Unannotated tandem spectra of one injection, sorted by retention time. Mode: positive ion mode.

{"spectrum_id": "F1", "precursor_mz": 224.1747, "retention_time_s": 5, "masses": [182.118, 141.133, 164.109, 93.069, 150.022, 82.020], "heights": [1000, 275, 237, 179, 113, 84]}

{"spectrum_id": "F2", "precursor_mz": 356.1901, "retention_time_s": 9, "masses": [227.118, 311.155, 283.157, 121.061, 165.085, 73.026, 133.079, 339.248, 251.901, 235.889, 89.056, 57.069], "heights": [1000, 152, 94, 81, 78, 74, 70, 63, 55, 53, 24, 20]}

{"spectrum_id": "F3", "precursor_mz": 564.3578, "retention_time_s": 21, "masses": [564.358, 301.954, 136.947, 341.012, 547.346, 482.091, 400.061, 284.966, 269.002, 89.058, 547.331, 504.124, 218.945, 482.110, 112.900, 131.068, 465.958, 268.835], "heights": [1000, 116, 92, 73, 69, 65, 59, 50, 48, 46, 46, 44, 44, 43, 31, 22, 21, 16]}

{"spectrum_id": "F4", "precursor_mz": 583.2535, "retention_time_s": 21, "masses": [583.252, 297.127, 278.901, 418.854, 442.903, 500.868, 484.719, 484.890, 440.909, 260.923, 321.003, 269.003, 299.138, 276.911, 418.985, 112.898, 419.056, 501.065, 255.057, 360.955, 320.929, 501.020], "heights": [1000, 181, 75, 74, 59, 58, 58, 58, 55, 53, 53, 51, 50, 44, 40, 37, 33, 33, 31, 31, 29, 29]}

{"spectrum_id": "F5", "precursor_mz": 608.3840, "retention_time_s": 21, "masses": [294.871, 526.231, 510.254, 591.354, 292.872, 608.379, 548.128, 443.928, 114.891, 136.940, 165.974, 136.935, 264.038, 525.912, 510.777, 316.920, 308.854, 292.893, 165.964, 120.964], "heights": [1000, 972, 931, 643, 544, 523, 496, 446, 284, 248, 205, 186, 172, 121, 120, 94, 93, 91, 68, 58]}

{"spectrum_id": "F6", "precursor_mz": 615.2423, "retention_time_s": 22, "masses": [615.242, 450.976, 286.968, 292.874, 112.896, 532.976, 456.882, 270.828, 450.804, 516.837, 434.817, 204.971, 284.973, 533.004, 276.910, 294.873, 433.015, 136.938, 474.843, 114.893, 532.828, 554.949], "heights": [1000, 873, 730, 635, 611, 602, 485, 442, 433, 431, 378, 357, 325, 314, 302, 292, 283, 275, 247, 243, 235, 214]}

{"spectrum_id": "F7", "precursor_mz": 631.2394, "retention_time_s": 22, "masses": [302.947, 532.820, 466.957, 548.962, 294.873, 284.969, 292.873, 450.814, 270.823, 299.140, 533.003, 112.894, 136.939, 220.944, 300.948, 204.965, 631.238, 138.940, 166.949, 287.010, 286.977, 202.969], "heights": [1000, 792, 684, 653, 559, 536, 481, 441, 429, 429, 368, 351, 332, 316, 307, 304, 289, 251, 240, 234, 210, 164]}

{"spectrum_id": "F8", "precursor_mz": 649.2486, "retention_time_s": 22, "masses": [649.246, 469.046, 292.876, 316.914, 299.140, 386.999, 294.872, 551.096, 270.837, 332.900, 452.810, 288.787, 550.769, 234.912, 490.992, 485.081, 469.102, 613.260, 320.906, 548.948, 136.944, 453.124], "heights": [1000, 458, 416, 282, 274, 260, 257, 207, 203, 193, 187, 180, 165, 162, 156, 155, 153, 131, 126, 124, 124, 112]}

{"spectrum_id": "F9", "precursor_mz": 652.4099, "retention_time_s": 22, "masses": [554.856, 292.877, 456.878, 472.856, 308.847, 570.825, 136.938, 218.944, 112.896, 398.913, 308.013, 488.834, 276.908, 316.916, 300.941, 634.235, 554.178, 554.702, 512.878, 260.770, 112.909, 194.001], "heights": [1000, 687, 393, 384, 198, 189, 158, 150, 142, 141, 131, 117, 110, 102, 92, 89, 83, 62, 60, 57, 28, 25]}

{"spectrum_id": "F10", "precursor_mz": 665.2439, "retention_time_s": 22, "masses": [566.904, 316.919, 472.859, 292.876, 469.032, 138.939, 294.879, 387.095, 647.234, 567.052, 136.941, 332.883, 414.893, 220.941, 529.212, 469.192, 578.908, 566.974, 567.005, 485.065, 469.097, 112.901], "heights": [1000, 885, 848, 751, 649, 548, 474, 472, 458, 428, 386, 383, 367, 356, 345, 325, 325, 286, 286, 264, 260, 255]}

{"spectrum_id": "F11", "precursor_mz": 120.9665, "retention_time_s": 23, "masses": [120.963, 61.066, 103.112, 61.047, 61.037], "heights": [1000, 279, 90, 59, 10]}

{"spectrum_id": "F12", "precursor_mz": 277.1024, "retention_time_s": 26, "masses": [277.103, 112.896, 94.932], "heights": [1000, 408, 14]}

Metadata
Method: QTOF positive mode
Run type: pooled QC
Dataset: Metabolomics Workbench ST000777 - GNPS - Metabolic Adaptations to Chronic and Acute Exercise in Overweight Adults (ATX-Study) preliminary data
